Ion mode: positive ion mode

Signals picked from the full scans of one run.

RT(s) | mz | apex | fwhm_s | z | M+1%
1041 | 394.358 | 1.6e1 | 5 | - | -
1041 | 575.537 | 5.8e1 | 3 | - | -
1041 | 589.557 | 4.8e1 | 5 | - | -
1041 | 429.327 | 3.4e1 | 5 | - | -
1041 | 694.488 | 2.9e1 | 8 | - | -
1042 | 675.658 | 5.0e1 | 4 | - | -
1042 | 480.457 | 2.4e1 | 12 | - | -
1042 | 393.316 | 1.9e1 | 4 | - | -
1042 | 399.323 | 5.0e1 | 5 | - | -
1042 | 597.631 | 3.9e1 | 5 | - | -
1042 | 721.592 | 3.5e1 | 5 | - | -
1042 | 509.478 | 3.4e1 | 7 | - | -
1042 | 559.506 | 3.1e1 | 4 | - | -
1042 | 611.532 | 2.9e1 | 5 | - | -
1043 | 691.692 | 3.3e1 | 4 | - | -
1043 | 438.388 | 2.9e1 | 4 | - | -
1043 | 493.458 | 2.2e1 | 6 | - | -
1043 | 378.348 | 1.2e1 | 5 | - | -
1043 | 661.640 | 6.0e1 | 5 | - | -
1043 | 577.544 | 5.7e1 | 8 | - | -
1043 | 663.670 | 5.6e1 | 10 | - | -
1043 | 512.517 | 5.5e1 | 5 | - | -
1043 | 649.655 | 5.5e1 | 5 | - | -
1043 | 560.523 | 4.6e1 | 6 | - | -
1043 | 719.555 | 3.2e1 | 3 | - | -
1043 | 530.474 | 2.6e1 | 4 | - | -
1043 | 440.365 | 2.2e1 | 2 | - | -
1043 | 789.635 | 1.1e1 | 4 | - | -
1044 | 615.553 | 5.3e1 | 4 | - | -
1044 | 665.674 | 5.1e1 | 3 | - | -
1044 | 656.619 | 5.1e1 | 9 | - | -
1044 | 734.734 | 4.5e1 | 5 | - | -
1044 | 712.672 | 4.1e1 | 5 | - | -
1044 | 521.486 | 3.7e1 | 8 | - | -
1044 | 709.521 | 3.7e1 | 5 | - | -
1044 | 511.503 | 3.3e1 | 7 | - | -
1044 | 408.369 | 2.0e1 | 4 | - | -
1044 | 407.341 | 1.7e1 | 8 | - | -
1044 | 336.316 | 1.3e1 | 6 | - | -
1044 | 600.556 | 5.4e1 | 4 | - | -
1044 | 510.506 | 4.8e1 | 10 | - | -
1044 | 401.291 | 4.3e1 | 11 | - | -
1044 | 533.482 | 3.8e1 | 18 | - | -
1044 | 669.608 | 3.7e1 | 6 | - | -
1044 | 541.554 | 3.4e1 | 5 | - | -
1044 | 371.284 | 2.8e1 | 7 | - | -
1044 | 441.313 | 2.6e1 | 6 | - | -
1044 | 484.395 | 2.5e1 | 9 | - | -
1044 | 446.322 | 1.2e1 | 3 | - | -
1045 | 751.545 | 6.0e1 | 5 | - | -
1045 | 718.710 | 5.3e1 | 8 | - | -
1045 | 399.311 | 3.3e1 | 6 | - | -
1045 | 557.483 | 3.0e1 | 8 | - | -
1045 | 226.951 | 1.9e1 | 5 | - | -
1045 | 515.437 | 1.9e1 | 4 | - | -
1045 | 599.520 | 3.9e1 | 7 | - | -
1045 | 103.958 | 2.9e1 | 22 | - | -
1045 | 664.480 | 2.4e1 | 5 | - | -
1045 | 745.731 | 2.0e1 | 4 | - | -
1045 | 465.416 | 1.6e1 | 4 | - | -
1046 | 704.709 | 5.7e1 | 7 | - | -
1046 | 535.501 | 4.8e1 | 7 | - | -
1046 | 586.532 | 4.5e1 | 2 | - | -
1046 | 523.509 | 4.5e1 | 3 | - | -
1046 | 443.348 | 3.7e1 | 5 | - | -
1046 | 529.435 | 3.1e1 | 4 | - | -
1046 | 476.415 | 1.7e1 | 6 | - | -
1046 | 574.529 | 5.5e1 | 6 | - | -
1046 | 445.321 | 3.4e1 | 7 | - | -
1046 | 544.481 | 3.0e1 | 8 | - | -
1046 | 391.294 | 2.3e1 | 6 | - | -
1046 | 485.390 | 1.7e1 | 4 | - | -
1047 | 629.579 | 5.2e1 | 12 | - | -
1047 | 655.610 | 4.9e1 | 4 | - | -
1047 | 587.522 | 4.7e1 | 3 | - | -
1047 | 571.503 | 4.6e1 | 6 | - | -
1047 | 722.656 | 4.2e1 | 4 | - | -
1047 | 707.705 | 4.1e1 | 5 | - | -
1047 | 763.747 | 1.3e1 | 4 | - | -
1047 | 720.719 | 5.5e1 | 3 | - | -
1047 | 385.301 | 3.5e1 | 5 | - | -
1047 | 489.359 | 2.7e1 | 6 | - | -
1047 | 136.024 | 1.6e1 | 2 | - | -
1048 | 615.565 | 5.2e1 | 3 | - | -
1048 | 628.590 | 5.1e1 | 3 | - | -
1048 | 489.346 | 2.7e1 | 5 | - | -
1048 | 339.356 | 2.4e1 | 7 | - | -
1048 | 355.295 | 2.0e1 | 3 | - | -
1048 | 250.184 | 1.2e1 | 3 | - | -
1048 | 673.642 | 5.0e1 | 14 | - | -
1048 | 675.651 | 4.8e1 | 5 | - | -
1048 | 716.685 | 4.6e1 | 5 | - | -
1048 | 535.508 | 4.5e1 | 7 | - | -
1048 | 569.587 | 3.5e1 | 8 | - | -
1048 | 597.515 | 3.2e1 | 5 | - | -
1048 | 424.379 | 2.1e1 | 2 | - | -
1048 | 158.963 | 1.8e1 | 6 | - | -
1048 | 454.408 | 1.8e1 | 4 | - | -
1048 | 170.101 | 1.4e1 | 2 | - | -
1049 | 540.562 | 5.6e1 | 4 | - | -
1049 | 553.550 | 5.1e1 | 13 | - | -
1049 | 498.508 | 4.1e1 | 7 | - | -
1049 | 699.654 | 3.6e1 | 7 | - | -
1049 | 556.583 | 3.3e1 | 10 | - | -
1049 | 406.335 | 2.8e1 | 4 | - | -
1049 | 530.488 | 2.4e1 | 4 | - | -
1049 | 493.447 | 2.0e1 | 3 | - | -
1049 | 548.524 | 6.0e1 | 19 | - | -
1049 | 625.646 | 4.3e1 | 4 | - | -
1050 | 611.637 | 4.3e1 | 4 | - | -
1050 | 698.648 | 4.2e1 | 7 | - | -
1050 | 587.539 | 4.1e1 | 3 | - | -
1050 | 532.494 | 3.7e1 | 8 | - | -
1050 | 642.604 | 5.7e1 | 8 | - | -
1050 | 357.267 | 3.6e1 | 8 | - | -
1050 | 520.483 | 3.5e1 | 5 | - | -
1050 | 541.567 | 2.5e1 | 4 | - | -
1050 | 136.026 | 1.5e1 | 2 | - | -
1051 | 563.538 | 6.1e1 | 15 | - | -
1051 | 534.507 | 6.0e1 | 25 | - | -
1051 | 647.624 | 5.9e1 | 5 | - | -
1051 | 573.515 | 5.0e1 | 11 | - | -
1051 | 508.485 | 4.5e1 | 10 | - | -
1051 | 557.469 | 4.4e1 | 11 | - | -
1051 | 537.524 | 4.4e1 | 8 | - | -
1051 | 507.463 | 3.1e1 | 7 | - | -
1051 | 586.545 | 4.4e1 | 7 | - | -
1051 | 217.113 | 3.2e1 | 8 | - | -
1051 | 525.513 | 3.0e1 | 3 | - | -
1051 | 506.466 | 2.7e1 | 4 | - | -
1051 | 102.089 | 1.9e1 | 6 | - | -
1052 | 614.557 | 6.0e1 | 4 | - | -
1052 | 682.657 | 5.1e1 | 4 | - | -
1052 | 713.673 | 2.5e1 | 8 | - | -
1052 | 339.349 | 2.0e1 | 6 | - | -
1052 | 657.599 | 6.0e1 | 4 | - | -
1052 | 561.515 | 5.3e1 | 9 | - | -
1052 | 702.690 | 4.8e1 | 5 | - | -
1052 | 546.508 | 4.5e1 | 6 | - | -
1052 | 273.169 | 2.8e1 | 7 | - | -
1052 | 429.325 | 2.6e1 | 6 | - | -
1052 | 770.746 | 2.2e1 | 5 | - | -
1052 | 136.022 | 1.3e1 | 3 | - | -
1052 | 463.408 | 1.2e1 | 3 | - | -
1053 | 551.535 | 5.4e1 | 10 | - | -
1053 | 522.501 | 4.8e1 | 5 | - | -
1053 | 443.334 | 4.2e1 | 8 | - | -
1053 | 496.483 | 3.9e1 | 5 | - | -
1053 | 545.493 | 3.3e1 | 7 | - | -
1053 | 735.735 | 2.7e1 | 4 | - | -
1053 | 741.697 | 2.3e1 | 6 | - | -
1053 | 359.247 | 9.1e0 | 3 | - | -
1053 | 677.669 | 5.2e1 | 10 | - | -
1053 | 549.511 | 4.2e1 | 4 | - | -
1053 | 542.565 | 3.1e1 | 7 | - | -
1053 | 492.457 | 3.0e1 | 12 | - | -
1053 | 331.213 | 2.4e1 | 10 | - | -
1053 | 484.394 | 2.1e1 | 5 | - | -
1053 | 504.449 | 2.0e1 | 4 | - | -
1053 | 490.440 | 1.5e1 | 6 | - | -
1053 | 467.441 | 1.3e1 | 4 | - | -
1054 | 718.691 | 5.6e1 | 4 | - | -
1054 | 701.677 | 3.6e1 | 5 | - | -
1054 | 740.698 | 2.9e1 | 3 | - | -
1054 | 273.174 | 2.3e1 | 9 | - | -
1054 | 391.292 | 2.0e1 | 2 | - | -
1054 | 714.670 | 5.0e1 | 5 | 1 | 56
1054 | 583.585 | 4.7e1 | 3 | - | -
1054 | 535.497 | 3.5e1 | 8 | - | -
1054 | 525.521 | 3.0e1 | 6 | - | -
1054 | 313.238 | 2.7e1 | 8 | - | -
1054 | 371.289 | 2.1e1 | 6 | - | -
1054 | 571.609 | 1.9e1 | 4 | - | -
1054 | 834.660 | 1.4e1 | 4 | - | -
1055 | 128.145 | 5.8e1 | 2 | - | -
1055 | 341.271 | 2.0e1 | 4 | - | -
1055 | 629.571 | 4.1e1 | 3 | - | -
1055 | 143.159 | 2.3e1 | 3 | - | -
1055 | 399.313 | 2.3e1 | 4 | - | -
1055 | 327.255 | 1.7e1 | 4 | - | -
1056 | 401.294 | 4.3e1 | 14 | - | -
1056 | 665.680 | 3.9e1 | 7 | - | -
1056 | 145.986 | 3.4e1 | 5 | - | -
1056 | 429.322 | 3.2e1 | 4 | - | -
1056 | 523.502 | 2.9e1 | 4 | - | -
1056 | 511.507 | 2.7e1 | 6 | - | -
1056 | 765.552 | 2.5e1 | 7 | - | -
1056 | 763.739 | 1.7e1 | 2 | - | -
1056 | 685.653 | 3.9e1 | 6 | - | -
1056 | 129.991 | 3.6e1 | 15 | - | -
1056 | 729.685 | 2.6e1 | 5 | - | -
1056 | 517.464 | 2.4e1 | 6 | - | -
1056 | 116.107 | 1.9e1 | 4 | - | -
1057 | 659.630 | 5.1e1 | 8 | - | -
1057 | 575.529 | 4.3e1 | 5 | - | -
1057 | 534.502 | 4.2e1 | 7 | - | -
1057 | 362.934 | 3.9e1 | 4 | - | -
1057 | 747.565 | 2.7e1 | 7 | - | -
1057 | 685.441 | 2.2e1 | 3 | - | -
1057 | 689.663 | 5.3e1 | 9 | - | -
1057 | 586.535 | 4.5e1 | 4 | - | -
1057 | 546.514 | 3.6e1 | 7 | - | -
1057 | 358.277 | 1.3e1 | 7 | - | -
1058 | 670.624 | 5.8e1 | 6 | - | -
1058 | 642.592 | 4.8e1 | 4 | - | -
1058 | 401.946 | 2.2e1 | 5 | - | -
1059 | 722.710 | 5.3e1 | 5 | - | -
1059 | 430.923 | 5.1e1 | 5 | - | -
1059 | 751.524 | 4.4e1 | 7 | - | -
1059 | 613.542 | 4.3e1 | 8 | - | -
1059 | 730.697 | 4.1e1 | 7 | - | -
1059 | 683.640 | 4.0e1 | 4 | - | -
1059 | 514.537 | 2.4e1 | 4 | - | -
1059 | 466.429 | 1.9e1 | 5 | - | -
1059 | 601.550 | 5.7e1 | 25 | - | -
1059 | 520.473 | 3.0e1 | 3 | - | -
1059 | 770.724 | 2.9e1 | 5 | - | -
1059 | 740.710 | 2.7e1 | 3 | - | -
1059 | 506.479 | 2.6e1 | 3 | - | -
1059 | 484.490 | 2.1e1 | 3 | - | -
1059 | 326.882 | 1.8e1 | 3 | - | -
1059 | 124.088 | 1.1e1 | 3 | - | -
1060 | 710.681 | 5.6e1 | 7 | - | -
1060 | 575.540 | 5.2e1 | 4 | - | -
1060 | 641.592 | 4.7e1 | 4 | - | -
1060 | 724.714 | 4.3e1 | 6 | - | -
1060 | 357.266 | 4.1e1 | 5 | - | -
1060 | 508.489 | 3.5e1 | 4 | - | -
1060 | 558.499 | 3.8e1 | 9 | - | -
1060 | 719.717 | 3.2e1 | 5 | - | -
1060 | 569.588 | 2.8e1 | 5 | - | -
1060 | 512.532 | 2.7e1 | 2 | - | -
1060 | 583.491 | 2.3e1 | 3 | - | -
1061 | 579.569 | 6.0e1 | 6 | - | -
1061 | 700.661 | 5.5e1 | 6 | 1 | 64
1061 | 599.527 | 4.1e1 | 5 | - | -
1061 | 717.703 | 2.9e1 | 4 | - | -
1061 | 443.337 | 2.5e1 | 7 | - | -
1061 | 685.446 | 2.2e1 | 8 | - | -
1061 | 481.449 | 1.5e1 | 4 | - | -
1061 | 663.648 | 5.9e1 | 7 | - | -
1061 | 572.516 | 4.3e1 | 14 | - | -
1061 | 584.510 | 3.3e1 | 6 | - | -
1061 | 555.560 | 3.2e1 | 3 | - | -
1061 | 313.245 | 3.0e1 | 5 | - | -
1061 | 408.361 | 1.4e1 | 5 | - | -
1061 | 500.529 | 1.3e1 | 4 | - | -
1062 | 551.529 | 5.9e1 | 5 | - | -
1062 | 709.676 | 4.0e1 | 5 | - | -
1062 | 304.990 | 1.8e1 | 7 | - | -
1062 | 714.676 | 5.6e1 | 8 | - | -
1062 | 575.531 | 5.4e1 | 7 | - | -
1062 | 665.680 | 4.6e1 | 4 | - | -
1062 | 544.492 | 3.4e1 | 8 | - | -
1062 | 723.658 | 2.0e1 | 3 | - | -
1062 | 691.514 | 2.0e1 | 4 | - | -
1063 | 615.563 | 6.0e1 | 6 | - | -
1063 | 628.589 | 5.8e1 | 3 | - | -
1063 | 614.563 | 5.7e1 | 10 | - | -
1063 | 556.592 | 3.2e1 | 5 | - | -
1063 | 529.444 | 2.2e1 | 5 | - | -
1063 | 304.981 | 2.2e1 | 6 | - | -
1063 | 800.776 | 1.8e1 | 4 | - | -
1063 | 656.614 | 4.9e1 | 8 | - | -
1063 | 522.506 | 4.7e1 | 6 | - | -
1063 | 625.655 | 4.3e1 | 4 | - | -
1063 | 559.491 | 4.2e1 | 6 | - | -
1063 | 728.721 | 3.8e1 | 5 | - | -
1063 | 519.467 | 3.1e1 | 5 | - | -
1063 | 217.111 | 2.9e1 | 5 | - | -
1064 | 629.574 | 5.6e1 | 8 | - | -
1064 | 693.699 | 3.8e1 | 6 | - | -
1064 | 507.470 | 3.0e1 | 7 | - | -
1064 | 480.452 | 2.5e1 | 5 | - | -
1064 | 778.702 | 1.9e1 | 5 | - | -
1064 | 560.519 | 5.6e1 | 5 | - | -
1064 | 628.578 | 5.5e1 | 4 | - | -
1064 | 663.662 | 4.9e1 | 3 | - | -
1064 | 534.502 | 4.7e1 | 4 | - | -
1064 | 571.492 | 3.3e1 | 9 | - | -
1064 | 484.392 | 2.9e1 | 7 | - | -
1064 | 663.465 | 2.6e1 | 4 | - | -
1065 | 574.537 | 6.1e1 | 14 | - | -
1065 | 655.610 | 5.5e1 | 5 | - | -
1065 | 539.535 | 5.0e1 | 9 | - | -
1065 | 600.536 | 4.9e1 | 3 | - | -
1065 | 537.518 | 4.7e1 | 11 | - | -
1065 | 729.701 | 3.2e1 | 4 | - | -
1065 | 145.989 | 2.7e1 | 3 | - | -
1065 | 503.430 | 2.5e1 | 4 | - | -
1065 | 516.455 | 1.8e1 | 8 | - | -
1065 | 686.638 | 5.7e1 | 4 | - | -
1065 | 642.593 | 5.0e1 | 6 | - | -
1065 | 508.483 | 4.4e1 | 5 | - | -
1065 | 546.502 | 4.1e1 | 6 | - | -
1065 | 715.675 | 3.8e1 | 3 | - | -
1065 | 506.473 | 3.2e1 | 6 | - | -
1065 | 726.682 | 3.2e1 | 4 | - | -
1065 | 756.735 | 2.0e1 | 4 | - | -
1066 | 659.622 | 5.8e1 | 7 | - | -
1066 | 520.482 | 4.0e1 | 6 | - | -
1066 | 689.681 | 3.8e1 | 4 | - | -
1066 | 445.331 | 2.7e1 | 5 | - | -
1066 | 708.523 | 2.7e1 | 6 | - | -
1066 | 102.131 | 1.7e1 | 3 | - | -
1066 | 719.515 | 1.7e1 | 4 | - | -
1066 | 765.525 | 1.6e1 | 3 | - | -
1066 | 449.386 | 1.3e1 | 5 | - | -
1067 | 551.536 | 5.9e1 | 8 | - | -
1067 | 587.525 | 5.4e1 | 6 | - | -
1067 | 657.620 | 5.1e1 | 5 | - | -
1067 | 716.698 | 4.6e1 | 5 | - | -
1067 | 542.570 | 3.0e1 | 4 | - | -
1067 | 273.172 | 2.9e1 | 5 | - | -
1067 | 501.411 | 2.0e1 | 3 | - | -
1067 | 485.384 | 1.9e1 | 6 | - | -
1067 | 339.347 | 1.6e1 | 9 | - | -
1067 | 465.419 | 1.3e1 | 3 | - | -
1068 | 615.554 | 5.4e1 | 4 | - | -
1069 | 100.115 | 5.0e1 | 2 | - | -
1070 | 313.909 | 5.2e1 | 2 | - | -
1070 | 140.957 | 5.1e1 | 4 | - | -
1070 | 224.990 | 3.6e1 | 3 | - | -
1070 | 178.994 | 3.2e1 | 4 | - | -
1070 | 145.931 | 5.6e1 | 6 | - | -
1070 | 159.969 | 4.7e1 | 3 | - | -
1070 | 158.002 | 3.4e1 | 5 | - | -
1070 | 399.825 | 3.1e1 | 3 | - | -
1070 | 479.721 | 3.0e1 | 3 | - | -
1070 | 108.964 | 2.9e1 | 6 | - | -
1070 | 127.970 | 2.5e1 | 3 | - | -
1071 | 358.816 | 4.9e1 | 7 | - | -
1071 | 300.898 | 4.8e1 | 3 | - | -
1071 | 125.968 | 4.3e1 | 4 | - | -
1071 | 126.968 | 3.5e1 | 4 | - | -
1071 | 487.746 | 2.0e1 | 4 | - | -
1072 | 169.979 | 5.8e1 | 6 | - | -
1072 | 139.470 | 2.0e1 | 4 | - | -
1072 | 546.639 | 1.7e1 | 3 | - | -
1073 | 458.734 | 3.6e1 | 3 | - | -
1073 | 436.714 | 1.1e1 | 6 | - | -
1073 | 370.840 | 5.3e1 | 5 | - | -
1073 | 212.888 | 2.2e1 | 5 | - | -
1073 | 355.839 | 2.0e1 | 4 | - | -
1073 | 139.925 | 1.6e1 | 3 | - | -
1074 | 133.931 | 5.5e1 | 3 | - | -
1074 | 248.858 | 1.1e1 | 3 | - | -
1074 | 155.977 | 2.6e1 | 4 | - | -
1074 | 201.976 | 1.8e1 | 3 | - | -
1075 | 153.980 | 3.2e1 | 7 | - | -
1075 | 520.736 | 2.2e1 | 4 | - | -
1075 | 391.799 | 2.0e1 | 4 | - | -
1075 | 175.956 | 1.3e1 | 3 | - | -
1075 | 156.969 | 5.9e1 | 13 | - | -
1075 | 137.990 | 3.1e1 | 5 | - | -
1075 | 508.719 | 1.8e1 | 4 | - | -
1076 | 184.983 | 3.8e1 | 4 | - | -
1076 | 117.940 | 2.5e1 | 4 | - | -
1076 | 176.978 | 2.4e1 | 8 | - | -
1077 | 110.522 | 3.9e1 | 10 | - | -
1077 | 420.797 | 2.9e1 | 3 | - | -
1077 | 201.011 | 4.7e1 | 11 | - | -
1077 | 471.812 | 9.1e0 | 4 | - | -
1078 | 259.887 | 4.5e1 | 5 | - | -
1078 | 122.967 | 1.5e1 | 4 | - | -
1078 | 492.726 | 1.2e1 | 4 | - | -
1078 | 512.828 | 4.1e1 | 6 | - | -
1078 | 127.456 | 1.8e1 | 8 | - | -
1078 | 509.717 | 1.8e1 | 5 | - | -
1078 | 289.895 | 9.1e0 | 6 | - | -
1078 | 257.901 | 8.1e0 | 4 | - | -
1079 | 512.836 | 3.9e1 | 5 | - | -
1079 | 143.965 | 3.8e1 | 8 | - | -
1079 | 140.960 | 3.0e1 | 4 | - | -
1079 | 100.510 | 2.7e1 | 6 | - | -
1079 | 140.995 | 1.7e1 | 4 | - | -
1079 | 145.934 | 4.4e1 | 5 | - | -
1079 | 260.879 | 3.6e1 | 4 | - | -
1079 | 256.899 | 2.6e1 | 6 | - | -
1079 | 136.462 | 1.8e1 | 9 | - | -
1080 | 117.937 | 2.9e1 | 5 | - | -
1080 | 103.958 | 1.0e1 | 4 | - | -
1080 | 130.010 | 9.1e0 | 5 | - | -
1080 | 125.971 | 1.0e1 | 5 | - | -
1081 | 304.896 | 5.4e1 | 9 | - | -
1081 | 131.933 | 1.6e1 | 12 | - | -
1082 | 238.373 | 2.2e1 | 7 | - | -
1082 | 208.421 | 1.0e1 | 4 | - | -
1082 | 102.094 | 8.1e0 | 4 | - | -
1083 | 259.894 | 5.6e1 | 6 | - | -
1083 | 137.987 | 2.2e1 | 6 | - | -
1083 | 124.956 | 9.1e0 | 6 | - | -
1083 | 214.893 | 7.4e0 | 3 | - | -
1083 | 260.886 | 3.3e1 | 5 | - | -
1083 | 244.872 | 2.3e1 | 4 | - | -
1084 | 276.900 | 3.6e1 | 14 | - | -
1084 | 334.791 | 1.7e1 | 8 | - | -
1084 | 127.457 | 1.5e1 | 4 | - | -
1084 | 126.962 | 2.7e1 | 5 | - | -
1084 | 158.006 | 1.4e1 | 4 | - | -
